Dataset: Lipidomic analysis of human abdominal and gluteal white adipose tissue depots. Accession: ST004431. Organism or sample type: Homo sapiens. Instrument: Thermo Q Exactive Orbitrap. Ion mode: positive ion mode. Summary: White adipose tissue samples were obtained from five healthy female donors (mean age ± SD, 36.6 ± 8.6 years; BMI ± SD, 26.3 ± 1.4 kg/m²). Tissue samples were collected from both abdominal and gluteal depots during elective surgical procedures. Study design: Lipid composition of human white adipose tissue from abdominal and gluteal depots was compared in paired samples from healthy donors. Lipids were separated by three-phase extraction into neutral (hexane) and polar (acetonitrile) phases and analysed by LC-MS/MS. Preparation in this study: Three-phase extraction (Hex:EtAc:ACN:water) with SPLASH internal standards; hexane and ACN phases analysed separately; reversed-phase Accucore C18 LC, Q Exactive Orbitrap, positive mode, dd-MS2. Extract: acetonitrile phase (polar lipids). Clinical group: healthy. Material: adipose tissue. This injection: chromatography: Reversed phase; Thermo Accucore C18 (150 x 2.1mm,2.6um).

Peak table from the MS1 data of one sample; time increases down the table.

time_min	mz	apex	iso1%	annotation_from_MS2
2.98	402.359	1.4e6	27
2.98	346.332	1.0e6	18
2.98	746.564	6.9e5	42
2.98	312.327	5.5e5	-
3.03	702.538	1.1e6	38	C35H76NO12+
3.03	380.338	8.3e5	-
3.03	658.490	5.6e5	-
3.12	658.512	1.6e6	35
3.12	350.327	7.1e5	22
3.16	530.349	2.2e7	34
3.16	502.317	1.8e7	31	C29H44NO6+
3.16	485.291	1.1e7	32	C29H41O6+
3.16	507.273	3.2e6	33
3.16	556.345	2.9e6	36
3.16	523.247	2.6e6	32
3.16	614.485	2.1e6	35
3.16	528.314	1.4e6	-
3.16	516.333	1.4e6	-	C30H46NO6+
3.16	337.201	6.6e5	-	C19H29O5+
3.20	558.474	2.0e6	37	C32H64NO6+
3.25	496.341	7.5e6	26	LPC 16:0, C24H50NO7P [M+H]+
3.25	570.459	2.5e6	32	C29H64NO9+
3.25	380.338	1.1e6	23
3.29	383.205	5.3e6	20
3.29	336.327	3.0e6	23
3.29	376.319	2.7e6	23
3.29	399.395	1.6e6	-
3.34	529.400	3.3e7	29	C32H53N2O4+
3.34	526.433	3.1e6	31
3.34	528.394	2.1e6	-
3.34	551.382	1.3e6	28
3.38	482.406	4.2e6	28
3.38	522.357	2.9e6	26	LPC 18:1, C26H52NO7P [M+H]+
3.38	733.383	2.9e6	48
3.38	319.285	7.6e5	-
3.38	336.311	7.4e5	-
3.42	712.454	3.8e7	45
3.42	717.410	6.5e6	48
3.42	259.169	5.2e6	-
3.42	352.321	1.6e6	26
3.42	742.569	8.7e5	-
3.47	714.470	1.3e9	45
3.47	719.424	1.5e8	44
3.47	742.500	1.2e8	49
3.47	735.398	5.8e7	44
3.47	473.193	2.0e7	25
3.47	307.129	1.7e7	17
3.47	728.484	1.1e7	45
3.47	529.255	8.6e6	31
3.47	585.318	7.2e6	37
3.47	715.407	3.7e6	-
3.47	715.421	3.2e6	-
3.47	487.353	1.7e6	41
3.47	363.191	1.4e6	-
3.47	325.140	1.3e6	-
3.47	756.519	1.1e6	34
3.47	741.404	1.1e6	-
3.47	755.495	8.8e5	-
3.47	804.403	7.5e5	-
3.47	275.258	6.4e5	-
3.47	259.155	6.0e5	-	C13H23O5+
3.47	836.505	5.9e5	64
3.51	438.380	7.2e6	25
3.51	480.309	6.5e5	-	LPE 18:1, C23H46NO7P [M+H]+
3.51	742.431	6.0e5	-
3.56	406.281	3.1e6	25	C20H40NO7+
3.56	730.463	1.5e6	45
3.56	758.496	5.4e5	-
3.60	654.333	1.1e6	40
3.60	377.327	5.8e5	23
3.64	394.353	2.0e6	18	C21H48NO5+
3.64	315.254	8.3e5	-	Dibutyl sebacate, C18H34O4 [M+H]+
3.64	672.528	6.2e5	45
3.69	309.327	1.3e6	20
3.69	628.501	9.3e5	34
3.74	480.346	2.5e6	26	C24H51NO6P+
3.78	485.362	7.1e6	33
3.78	427.358	4.3e6	32
3.78	508.438	1.9e6	34
3.78	445.369	1.7e6	32	C29H49O3+
3.78	584.475	1.3e6	35
3.78	501.336	8.8e5	-
3.82	440.411	1.1e7	29	C27H54NO3+
3.82	471.453	1.3e6	28
3.82	734.391	5.8e5	-
3.87	358.369	4.9e6	24
3.87	540.449	1.5e6	32
3.87	357.312	9.9e5	-	C20H41N2O3+
3.92	438.299	8.5e5	-	C21H45NO6P+
3.96	404.302	1.9e7	22
3.96	409.257	7.9e6	23
3.96	432.333	6.4e6	23
3.96	381.312	6.2e6	24	C22H41N2O3+
3.96	271.191	3.5e6	-	C15H27O4+
3.96	425.231	3.0e6	22
3.96	403.294	2.8e6	-
3.96	496.422	2.4e6	28
3.96	426.370	1.9e6	-
4.09	452.396	4.1e6	26
4.09	515.291	1.7e6	-
4.18	300.290	6.6e6	19
4.18	408.370	1.1e6	26
4.18	322.272	5.8e5	-
4.23	400.380	2.2e6	26
4.23	430.390	1.1e6	24
4.23	686.522	6.7e5	-
4.36	554.178	1.2e6	48
4.40	515.291	2.5e6	27
4.40	586.506	1.7e6	36	C34H68NO6+
4.40	532.318	6.1e5	-
4.54	383.205	5.5e6	-
4.54	728.486	8.5e5	-
4.59	524.373	3.9e6	29	LPC 18:0, C26H54NO7P [M+H]+
4.68	692.311	2.1e6	30
4.68	697.266	7.0e5	-
4.68	720.342	5.6e5	-
4.72	482.326	6.2e5	-
4.81	499.485	2.6e6	33	C30H63N2O3+
4.86	717.460	9.8e5	-
4.86	738.389	9.5e5	-
4.95	362.299	3.7e6	43
4.99	723.590	1.6e6	47
4.99	802.523	7.2e5	-
4.99	807.479	6.7e5	-
5.04	340.285	2.2e6	50
5.04	679.564	7.1e5	48
5.17	572.526	7.1e5	-
5.17	725.522	6.8e5	72
5.21	692.310	2.6e6	-
5.21	697.266	1.0e6	-
5.21	703.509	9.3e5	72
5.26	409.343	1.6e7	26	C24H45N2O3+
5.26	431.325	7.7e6	27
5.26	454.401	4.8e6	30	C26H52N3O3+
5.26	468.442	4.5e6	32
5.26	681.496	1.1e6	73
5.26	447.299	1.0e6	-
5.30	659.483	1.3e6	82
5.35	628.196	1.8e6	53
5.39	637.470	1.5e6	74
5.43	615.457	1.8e6	69
5.43	284.295	1.7e6	20
5.43	503.888	9.4e5	68
5.48	918.622	8.2e6	62
5.48	923.577	6.3e6	60
5.48	939.551	3.2e6	58
5.48	946.653	2.0e6	64
5.48	593.444	1.8e6	67
5.52	328.322	5.9e6	22
5.52	571.431	1.8e6	64
5.52	463.319	1.4e6	-
5.52	423.328	6.7e5	-	C29H43O2+
5.61	413.267	1.7e7	26
5.61	436.343	1.2e7	27
5.61	540.428	4.1e6	34	C31H58NO6+
5.61	429.241	3.7e6	27
5.61	549.417	1.7e6	54
5.61	422.327	6.5e5	-	C25H44NO4+
5.61	803.545	5.9e5	60
5.66	527.404	1.3e6	63
5.70	391.285	2.4e7	26
5.70	361.223	4.8e6	19	Tributyl citrate, C18H32O7 [M+H]+
5.70	746.460	3.0e6	45
5.70	378.250	1.3e6	-
5.70	279.160	1.2e6	17	C16H23O4+
5.70	476.330	1.1e6	34
5.70	459.303	8.5e5	31
5.70	465.331	8.3e5	-
5.70	357.148	6.1e5	-
5.75	554.479	2.4e6	37	C33H64NO5+
5.75	510.453	1.9e6	36
5.75	751.416	1.6e6	42
5.75	505.391	1.0e6	56
5.75	774.492	6.8e5	46
5.79	371.316	1.1e7	24	Di(2-ethylhexyl) adipate, C22H42O4 [M+H]+
5.79	393.299	8.1e6	24
5.79	416.374	5.4e6	25
5.79	388.343	1.5e6	24	C22H42O4 [M+NH4]+
5.79	409.272	8.1e5	-
5.79	483.378	7.3e5	55
5.84	504.362	9.5e5	31
5.84	676.315	7.2e5	-
5.88	451.319	2.1e7	27
5.88	473.301	1.1e7	25
5.88	496.377	8.2e6	28
5.88	489.275	8.8e5	-
5.88	823.605	5.5e5	45
6.01	419.333	7.8e5	44
6.10	934.643	2.2e6	64
6.10	955.572	1.1e6	65
6.10	939.598	8.1e5	64
6.19	368.426	3.3e6	27
6.23	702.215	1.8e6	63
6.32	354.301	1.3e6	52
6.32	376.315	1.2e6	51
6.32	751.621	5.7e5	45
6.41	441.299	1.9e6	28
6.45	464.375	1.1e6	30
6.50	713.463	2.3e6	-
6.50	419.317	2.0e6	27
6.50	718.418	1.7e6	-
6.50	734.392	8.8e5	53
6.50	696.436	6.2e5	40
6.50	741.494	5.4e5	-
6.54	259.170	1.8e6	18
6.54	712.454	7.9e5	-
6.54	639.366	6.0e5	44
6.59	503.330	1.8e6	-
6.59	548.389	8.5e5	-
6.76	518.347	1.2e6	-
6.81	312.327	9.0e5	22
6.81	919.547	7.5e5	59
6.81	897.565	6.2e5	61
6.90	455.314	7.3e5	31
6.94	338.342	4.7e6	23
6.94	433.332	7.0e5	26
6.94	360.325	6.8e5	-
6.99	493.351	2.3e6	29
7.03	488.396	3.2e6	29
7.03	516.427	2.0e6	33	C29H54O6 [M+NH4]+
7.03	509.326	6.0e5	-
7.17	776.234	1.5e6	74
7.17	552.198	1.2e6	50
7.21	568.459	1.9e6	38	C33H62NO6+
7.21	697.478	8.7e5	41
7.21	253.180	6.3e5	-
7.26	692.523	5.6e5	-
7.39	492.406	1.9e6	32
7.44	469.330	4.8e6	31
7.44	447.348	3.2e6	31
7.44	485.304	1.1e6	29
7.62	469.366	3.3e6	38
7.62	429.374	2.5e6	37	C29H49O2+
7.62	448.392	7.2e5	34
7.84	483.346	5.7e5	33
8.11	540.428	7.0e5	38
8.15	516.427	6.6e6	32	C29H54O6 [M+NH4]+
8.15	521.383	5.3e6	33	C29H54O6 [M+Na]+
8.15	544.459	2.7e6	36	C31H58O6 [M+NH4]+
8.15	902.577	2.3e6	52	PI 38:5, C47H81O13P [M+NH4]+
8.15	537.357	1.9e6	30
8.15	876.562	1.6e6	53
8.15	355.285	5.4e5	20	C21H39O4+
8.20	850.253	1.0e6	81
8.28	429.374	2.5e6	31	C29H49O2+
8.33	626.217	1.7e6	57
8.42	675.545	8.4e6	43	SM 32:1;O2, C37H75N2O6P [M+H]+
8.42	830.571	6.6e5	57
8.46	704.524	1.3e6	43	PC 30:1, C38H74NO8P [M+H]+
8.46	754.540	7.8e5	40
8.51	553.391	1.9e6	34
8.51	531.409	1.6e6	34
8.51	723.542	1.1e6	41	C39H77N2NaO6P+
8.55	701.561	1.6e7	44	SM 34:2;O2, C39H77N2O6P [M+H]+
8.55	955.759	2.1e6	61
8.55	760.514	1.2e6	45	PS 34:2, C40H74NO10P [M+H]+
8.60	950.804	1.6e6	64
8.60	933.777	7.5e5	64
8.68	730.540	4.3e6	43	PC 32:2, C40H76NO8P [M+H]+
8.73	806.571	2.6e6	53	PC 38:6, C46H80NO8P [M+H]+
8.77	756.555	8.1e6	48
8.86	759.590	2.0e6	46
8.86	570.549	9.0e5	39
8.86	786.529	5.7e5	49	PS 36:3, C42H76NO10P [M+H]+
8.99	782.571	4.6e6	45
8.99	780.555	4.5e6	49	PC 36:5, C44H78NO8P [M+H]+
9.13	689.561	5.4e6	42
9.13	768.555	6.8e5	45
9.17	718.540	1.0e6	42
9.22	924.272	7.5e5	91
9.26	836.545	1.6e6	54	PS 40:6, C46H78NO10P [M+H]+
9.35	741.564	1.4e6	-
9.39	904.592	1.6e7	52
9.39	909.547	4.1e6	52
9.39	744.555	4.0e6	43	C41H78NO8P [M+H]+
9.39	627.536	3.3e6	43
9.39	887.566	2.9e6	49
9.39	931.529	1.7e6	52
9.39	832.586	1.4e6	49	PC 40:7, C48H82NO8P [M+H]+
9.39	770.571	7.2e5	47
9.44	544.458	9.3e6	35	C31H58O6 [M+NH4]+
9.44	549.414	8.6e6	33	C31H58O6 [M+Na]+
9.44	806.571	7.2e6	50	PC 38:6, C46H80NO8P [M+H]+
9.44	572.490	4.2e6	35	TG 30:0, C33H62O6 [M+NH4]+
9.44	565.388	2.6e6	33
9.44	355.285	6.8e5	19	C21H39O4+
9.44	828.553	6.0e5	43
9.48	790.576	1.6e6	50	PC O-38:7, C46H80NO7P [M+H]+
9.48	569.382	9.8e5	40
9.48	547.401	8.3e5	38
9.53	764.561	6.8e6	50	PC O-36:6, C44H78NO7P [M+H]+
9.53	762.529	2.9e6	46	C40H76NO10P [M+H]+
9.53	700.236	1.5e6	66
9.57	812.545	3.0e6	48
9.57	536.167	1.0e6	52
9.57	834.528	5.5e5	50
9.62	838.561	6.3e5	48
9.71	793.594	7.3e5	33
9.76	808.586	2.2e7	51
9.76	764.524	8.0e5	60	C43H75NO8P+
9.76	752.559	8.0e5	67	C43H79NO7P+
9.80	703.576	1.5e8	43
9.80	782.570	1.1e8	47
9.80	732.555	8.2e7	44
9.80	725.558	2.9e7	43
9.80	804.552	1.8e7	50
9.80	738.648	1.6e7	45
9.80	754.537	1.3e7	45
9.80	706.539	1.3e7	44	PC 30:0, C38H76NO8P [M+H]+
9.80	788.544	1.3e7	48	C42H79NO10P+
9.80	830.567	3.6e6	49
9.80	740.560	3.3e6	-	PC O-34:4, C42H78NO7P [M+H]+
9.80	760.629	3.3e6	45
9.80	810.528	2.6e6	46	C42H78NNaO10P+
9.80	728.520	2.2e6	47
9.80	793.549	2.1e6	43
9.80	872.539	1.6e6	53
9.80	822.524	1.5e6	53
9.80	820.525	1.1e6	45
9.80	765.055	1.1e6	50
9.80	770.510	9.8e5	45
9.80	779.543	8.8e5	71
9.80	832.508	7.6e5	42
9.80	740.046	7.2e5	43
9.80	729.569	6.1e5	-
9.80	726.059	5.7e5	-
9.85	748.528	1.2e6	48	C43H75NO7P+
9.85	834.601	1.1e6	49	PC 40:6, C48H84NO8P [M+H]+
9.85	737.641	7.0e5	-
9.89	722.513	2.8e6	44	C41H73NO7P+
9.94	558.487	1.1e6	34
9.98	784.585	8.4e7	48
9.98	806.567	1.2e7	50
9.98	729.593	2.7e6	45	SM 36:2;O2, C41H81N2O6P [M+H]+
9.98	816.592	1.6e6	51	PC O-40:8, C48H82NO7P [M+H]+
9.98	812.557	1.2e6	49
9.98	536.505	1.1e6	46
9.98	728.563	9.8e5	-	C41H78NO7P [M+H]+
10.03	790.575	7.3e6	51	C46H81NO7P+
10.03	758.514	2.1e6	34
10.03	794.061	1.5e6	22
10.03	874.555	1.3e6	50
10.03	758.663	6.8e5	46
10.03	753.055	6.1e5	55
10.03	794.561	6.0e5	53
10.07	758.571	3.0e8	47	C42H81NO8P+
10.07	780.552	4.4e7	46	C42H80NNaO8P+
10.07	848.539	5.2e6	49
10.07	781.053	2.7e6	16
10.07	796.525	2.6e6	49
10.07	814.560	2.4e6	-
10.07	766.538	1.8e6	63
10.07	865.530	1.4e6	38
10.07	769.561	9.6e5	116
10.07	916.528	8.0e5	51
10.07	838.510	6.7e5	64
10.12	740.525	5.7e6	49	C41H75NO8P+
10.12	762.506	6.3e5	47
10.12	690.508	6.2e5	47
10.16	717.592	8.8e5	57	SM 35:1;O2, C40H81N2O6P [M+H]+
10.16	998.289	6.9e5	89
10.25	818.605	1.3e6	57	PC O-40:7, C48H84NO7P [M+H]+
10.30	742.540	2.1e6	45	C39H78NNaO8P+
10.30	774.544	1.4e6	45	C45H77NO7P+
10.34	748.530	5.3e6	43
10.34	716.524	4.2e6	42	C39H74NO8P [M+H]+
10.34	810.600	3.8e6	47	PC 38:4, C46H84NO8P [M+H]+
10.34	770.511	6.5e5	50
10.34	738.506	5.7e5	40	C39H74NNaO8P+
10.39	753.615	1.2e8	45
10.39	792.590	2.4e7	50	C46H83NO7P+
10.39	775.596	1.7e7	44
10.39	814.572	3.6e6	56
10.39	843.583	2.1e6	49
10.39	509.505	8.3e5	39	C32H65N2O2+
10.43	766.575	8.9e7	50	PC O-36:5, C44H80NO7P [M+H]+
10.43	788.557	1.3e7	49
10.43	752.609	7.3e6	-
10.43	705.592	4.3e6	45
10.43	774.590	1.3e6	-
10.43	856.544	1.0e6	44
10.43	727.573	8.0e5	32
10.43	804.527	7.1e5	53
10.43	753.686	6.3e5	56
10.43	782.078	5.9e5	48
10.48	716.560	1.2e7	45	PC O-32:2, C40H78NO7P [M+H]+
10.48	746.571	6.2e6	47
10.48	690.544	3.6e6	39	C38H77NO7P+
10.48	738.543	1.7e6	43
10.48	429.374	1.3e6	34	C29H49O2+
10.48	840.575	7.8e5	48
10.48	768.553	6.2e5	54
10.48	712.527	5.6e5	42
10.52	720.555	3.8e6	46	PC 31:0, C39H78NO8P [M+H]+
10.52	425.411	1.9e6	29
10.52	490.427	1.7e6	36	alpha-TOCHOPHERYL ACETATE, C31H52O3 [M+NH4]+
10.52	796.584	1.5e6	56	C45H82NO8P [M+H]+
10.57	717.592	1.4e6	38
10.57	518.458	6.1e5	41
10.61	794.606	2.1e7	49	PC O-38:5, C46H84NO7P [M+H]+
